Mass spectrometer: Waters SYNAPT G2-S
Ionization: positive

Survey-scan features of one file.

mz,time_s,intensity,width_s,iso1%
536.178,554,3.7e2,44,-
327.384,554,3.3e2,33,-
58.058,554,2.4e2,29,-
611.192,554,2.1e2,15,-
140.101,554,2.0e2,16,-
98.090,556,3.0e2,30,-
89.053,556,3.0e2,30,-
138.049,556,2.7e2,113,-
341.018,556,2.6e2,15,-
112.889,556,1.6e2,26,-
257.234,558,5.4e2,41,-
129.095,558,3.7e2,15,-
285.334,558,3.5e2,33,-
460.489,558,3.5e2,63,-
476.316,558,3.1e2,89,-
346.313,560,5.5e2,191,-
257.231,560,4.1e2,17,-
100.105,560,3.5e2,63,-
497.247,560,3.5e2,80,-
210.120,560,2.7e2,17,-
358.371,560,2.4e2,19,-
75.084,562,5.5e2,35,-
516.554,562,3.9e2,22,-
320.296,562,2.9e2,52,-
596.215,562,1.7e2,19,-
818.377,562,1.5e2,15,-
763.245,564,3.1e2,76,-
422.479,564,2.2e2,20,-
73.077,564,2.2e2,56,-
259.282,567,2.7e2,33,-
215.251,567,2.4e2,26,-
608.404,567,2.3e2,13,-
224.126,569,3.5e2,46,-
364.325,569,3.2e2,32,-
389.256,569,2.3e2,18,-
424.254,569,2.2e2,17,-
169.128,569,2.2e2,45,-
246.228,571,5.6e2,76,-
910.296,571,5.4e2,68,-
170.124,571,2.9e2,48,-
316.286,571,2.7e2,13,-
604.373,571,2.1e2,17,-
550.641,571,2.0e2,70,-
180.890,573,3.0e2,17,-
415.043,573,2.7e2,28,-
360.294,573,2.3e2,13,-
710.223,575,2.8e2,21,-
376.360,575,2.4e2,15,-
323.020,575,2.0e2,19,-
324.253,577,3.8e2,35,-
501.292,577,3.1e2,43,-
177.107,577,2.6e2,57,-
341.025,577,1.7e2,22,-
375.101,577,1.5e2,19,-
197.122,580,2.2e2,20,-
214.837,580,1.5e2,17,-
721.531,580,1.4e2,20,-
231.144,582,3.6e2,15,-
537.181,582,3.3e2,20,-
70.058,582,2.4e2,83,-
560.346,586,3.0e2,37,-
332.360,586,1.8e2,13,-
341.020,588,3.6e2,18,-
181.103,588,3.2e2,24,-
648.407,588,3.1e2,31,-
837.273,588,2.4e2,35,-
585.303,588,2.3e2,15,-
211.140,588,2.1e2,28,-
368.429,590,3.3e2,44,-
818.391,590,3.3e2,17,-
516.250,590,3.2e2,26,-
124.080,590,3.2e2,30,-
455.126,590,2.7e2,11,-
501.300,590,2.4e2,26,-
911.294,593,4.0e2,14,-
217.102,593,3.7e2,43,-
156.037,593,3.6e2,39,-
178.868,593,2.7e2,22,-
596.223,593,1.5e2,20,-
388.258,595,3.0e2,87,-
393.213,595,2.5e2,17,-
227.197,595,1.9e2,21,-
550.650,595,1.4e2,13,-
212.234,597,5.4e2,42,-
1056.351,597,3.5e2,69,-
332.356,599,3.4e2,43,-
259.282,599,3.2e2,17,-
343.298,599,2.7e2,61,-
173.124,599,2.6e2,20,-
570.612,599,2.2e2,42,-
231.248,599,2.0e2,11,-
409.284,599,1.6e2,16,-
402.415,601,3.0e2,126,-
305.157,604,4.0e2,73,-
286.308,604,3.1e2,50,-
696.465,604,2.7e2,13,-
125.101,604,2.7e2,31,-
516.257,606,2.8e2,24,-
320.294,608,3.8e2,35,-
455.127,608,2.5e2,19,-
711.238,608,2.4e2,74,-
229.152,608,2.3e2,20,-
257.231,610,5.2e2,59,-
710.223,610,2.6e2,24,-
980.325,612,5.4e2,42,-
269.301,612,3.1e2,58,-
110.089,612,2.8e2,95,-
98.090,612,2.7e2,50,-
399.256,612,2.4e2,17,-
91.048,612,2.0e2,20,-
270.102,612,1.5e2,13,-
210.120,614,2.5e2,46,-
297.156,614,2.0e2,13,-
127.116,617,4.1e2,85,-
225.204,617,3.2e2,66,-
327.383,617,2.5e2,46,-
753.268,617,2.4e2,19,-
348.073,617,2.0e2,15,-
332.309,619,3.4e2,35,-
648.399,619,3.1e2,26,-
732.160,619,2.4e2,13,-
217.100,621,3.5e2,35,-
89.053,621,3.1e2,41,-
346.351,621,2.6e2,13,-
394.446,621,2.6e2,39,-
110.065,621,1.9e2,28,-
93.038,621,1.6e2,22,-
457.279,621,1.5e2,24,-
275.244,623,2.9e2,42,-
343.297,623,2.1e2,20,-
269.183,625,4.9e2,26,-
476.318,625,4.6e2,26,-
129.096,625,2.8e2,31,-
596.216,625,2.1e2,26,-
368.426,625,1.9e2,15,-
330.319,627,2.1e2,20,-
91.047,630,2.6e2,16,-
104.100,630,2.6e2,30,-
981.308,630,2.6e2,28,-
604.372,630,2.5e2,46,-
215.252,630,1.7e2,17,-
762.245,632,5.4e2,41,-
348.327,632,5.2e2,15,-
349.190,632,4.0e2,19,-
688.227,632,3.6e2,19,-
381.258,634,4.3e2,13,-
564.374,634,4.1e2,26,-
228.221,634,3.6e2,21,-
173.124,634,2.1e2,30,-
246.230,636,4.7e2,10,-
258.108,636,4.6e2,35,-
460.487,636,3.5e2,65,-
89.053,636,3.5e2,28,-
309.008,636,2.0e2,10,-
365.111,638,4.1e2,61,-
983.318,640,3.1e2,39,-
490.291,640,3.0e2,20,-
70.058,640,2.5e2,50,-
1054.343,640,2.1e2,22,-
132.096,643,2.5e2,39,-
538.180,643,1.7e2,24,-
609.328,643,1.6e2,13,-
268.262,645,4.1e2,17,-
501.294,645,3.6e2,13,-
228.225,645,3.4e2,33,-
693.204,645,3.4e2,56,-
388.260,645,2.8e2,37,-
453.217,645,2.8e2,21,-
241.233,645,2.6e2,29,-
360.989,645,2.1e2,17,-
422.481,645,1.8e2,29,-
399.258,645,1.5e2,17,-
246.228,647,4.9e2,15,-
515.244,647,3.7e2,43,-
215.253,647,2.9e2,19,-
110.064,647,2.4e2,22,-
516.249,647,2.2e2,33,-
281.049,649,5.4e2,85,-
981.325,649,3.9e2,80,-
316.285,649,3.1e2,29,-
540.345,649,3.0e2,13,-
318.280,651,4.5e2,142,-
164.124,651,3.9e2,33,-
204.221,651,3.6e2,68,-
210.120,651,3.6e2,35,-
343.298,654,5.1e2,17,-
202.176,654,4.7e2,46,-
440.217,654,2.0e2,22,-
569.331,654,1.5e2,24,-
211.141,656,2.5e2,17,-
125.101,658,2.1e2,45,-
213.236,658,1.8e2,18,-
309.009,660,3.6e2,34,-
565.373,660,3.1e2,18,-
178.117,660,2.6e2,19,-
477.237,660,1.6e2,13,-
779.362,662,5.5e2,13,-
381.084,662,5.4e2,28,-
536.173,662,3.5e2,16,-
516.256,662,3.4e2,41,-
